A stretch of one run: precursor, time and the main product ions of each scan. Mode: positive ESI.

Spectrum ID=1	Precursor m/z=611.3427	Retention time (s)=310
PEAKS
120.0772 / 20,
169.1326 / 20,
171.1471 / 9,
183.1487 / 15,
197.1262 / 29,
201.1195 / 19,
211.1419 / 13,
217.1319 / 15,
229.1502 / 9,
245.1113 / 100,
246.1105 / 11,
251.1491 / 9,
296.1957 / 24,
342.1800 / 21,
395.2592 / 12,
455.2614 / 18,
492.3170 / 8,
583.3218 / 23

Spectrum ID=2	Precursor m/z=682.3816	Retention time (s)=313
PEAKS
129.0972 / 6,
147.0725 / 17,
183.1455 / 11,
197.1253 / 10,
211.1407 / 10,
215.1361 / 6,
217.1293 / 16,
226.1194 / 10,
226.1528 / 16,
227.0984 / 12,
229.1504 / 31,
230.1546 / 7,
244.1245 / 100,
245.1232 / 28,
337.2189 / 6,
634.4175 / 8,
635.4250 / 6,
680.2857 / 8

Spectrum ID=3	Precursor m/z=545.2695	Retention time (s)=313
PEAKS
110.0676 / 34,
116.0661 / 100,
127.0827 / 35,
141.0983 / 33,
155.0750 / 28,
183.1452 / 37,
211.1040 / 67,
211.1401 / 28,
229.1492 / 58,
233.1255 / 37,
261.1190 / 28,
325.1471 / 59,
342.1728 / 34,
343.1580 / 36,
348.1992 / 34,
453.2022 / 40,
454.1872 / 56,
461.2801 / 23

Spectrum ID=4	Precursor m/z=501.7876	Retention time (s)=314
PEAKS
120.0799 / 11,
127.0813 / 10,
136.0734 / 36,
155.0821 / 22,
183.1470 / 13,
185.1655 / 43,
211.1444 / 11,
213.1591 / 30,
217.1316 / 31,
229.1539 / 100,
230.1567 / 17,
233.1270 / 9,
245.1296 / 31,
251.1496 / 9,
261.1238 / 15,
286.1754 / 22,
383.2272 / 34,
399.2019 / 13

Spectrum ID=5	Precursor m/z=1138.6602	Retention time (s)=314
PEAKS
342.1739 / 5,
455.2643 / 7,
486.2560 / 7,
555.3283 / 5,
583.3298 / 17,
584.3243 / 11,
653.4211 / 6,
766.4818 / 7,
781.4631 / 30,
782.4648 / 13,
827.4326 / 37,
828.4359 / 19,
894.5452 / 15,
895.5541 / 8,
940.5166 / 53,
941.5197 / 22,
942.5327 / 7,
1138.6572 / 100

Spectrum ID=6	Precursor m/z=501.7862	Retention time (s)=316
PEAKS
120.0784 / 16,
127.0842 / 11,
136.0736 / 46,
155.0784 / 27,
183.1481 / 13,
185.1622 / 49,
213.1575 / 28,
217.1329 / 47,
229.1529 / 100,
230.1564 / 10,
233.1260 / 17,
245.1273 / 27,
246.1273 / 8,
261.1227 / 18,
286.1743 / 32,
287.1795 / 8,
383.2292 / 29,
399.2025 / 15

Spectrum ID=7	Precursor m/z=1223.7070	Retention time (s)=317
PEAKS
342.1801 / 14,
344.1794 / 10,
455.2624 / 13,
472.2388 / 13,
583.3240 / 42,
584.3289 / 14,
682.3972 / 11,
752.4691 / 22,
753.4760 / 9,
781.4647 / 6,
880.5302 / 59,
881.5321 / 29,
882.5371 / 8,
926.5011 / 93,
927.5004 / 46,
928.5027 / 12,
1025.5630 / 8,
1223.7091 / 100

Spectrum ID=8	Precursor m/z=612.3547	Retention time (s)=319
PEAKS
120.0785 / 20,
171.1479 / 81,
197.1267 / 17,
199.1071 / 42,
199.1428 / 100,
217.1320 / 31,
227.1004 / 67,
229.1165 / 26,
245.1256 / 37,
247.1294 / 19,
342.1807 / 49,
344.1802 / 70,
358.2107 / 17,
427.2684 / 18,
455.2632 / 37,
472.2910 / 23,
583.3215 / 52,
584.3286 / 21

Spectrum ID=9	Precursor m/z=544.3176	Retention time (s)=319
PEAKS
110.0688 / 66,
116.0683 / 94,
127.0840 / 58,
155.0793 / 92,
173.1256 / 62,
183.1473 / 48,
201.1207 / 36,
211.1070 / 69,
211.1404 / 40,
217.1330 / 31,
229.1536 / 100,
233.1322 / 33,
279.1429 / 33,
348.2022 / 57,
383.2251 / 41,
392.2269 / 45,
454.1914 / 33,
461.2876 / 38

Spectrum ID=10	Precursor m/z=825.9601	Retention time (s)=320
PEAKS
197.1265 / 17,
199.1064 / 22,
227.1013 / 33,
229.1165 / 14,
230.1126 / 30,
296.1955 / 24,
331.1596 / 19,
342.1791 / 12,
344.1799 / 100,
345.1832 / 18,
395.2641 / 11,
455.2645 / 14,
583.3251 / 48,
584.3259 / 16,
626.3510 / 15,
707.4095 / 20,
725.4192 / 38,
726.4239 / 16

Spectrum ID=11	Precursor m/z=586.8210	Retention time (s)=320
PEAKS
120.0775 / 55,
166.0840 / 33,
171.1491 / 51,
183.1481 / 29,
195.1126 / 35,
199.1060 / 44,
211.1456 / 39,
217.1311 / 49,
227.1015 / 76,
229.1528 / 33,
231.1199 / 40,
244.1276 / 32,
245.1217 / 83,
342.1803 / 75,
392.1809 / 51,
455.2650 / 73,
472.2923 / 31,
583.3217 / 100

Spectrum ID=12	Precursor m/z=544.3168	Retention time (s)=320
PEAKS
110.0691 / 69,
116.0684 / 100,
127.0842 / 93,
155.0799 / 90,
173.1281 / 46,
183.1476 / 68,
201.1242 / 36,
211.1061 / 70,
211.1426 / 47,
217.1316 / 47,
229.1532 / 95,
233.1290 / 58,
251.1473 / 35,
279.1420 / 58,
348.1998 / 42,
383.2213 / 36,
453.2083 / 40,
454.1959 / 63

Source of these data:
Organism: Staphylococcus aureus
Mass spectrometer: impact
Study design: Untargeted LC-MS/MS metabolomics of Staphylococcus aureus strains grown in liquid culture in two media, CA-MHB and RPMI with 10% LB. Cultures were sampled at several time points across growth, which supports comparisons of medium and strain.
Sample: medium: CA-MHB; method: positive polarity, MS2; time: 1.5 h; strain: LAC
Study: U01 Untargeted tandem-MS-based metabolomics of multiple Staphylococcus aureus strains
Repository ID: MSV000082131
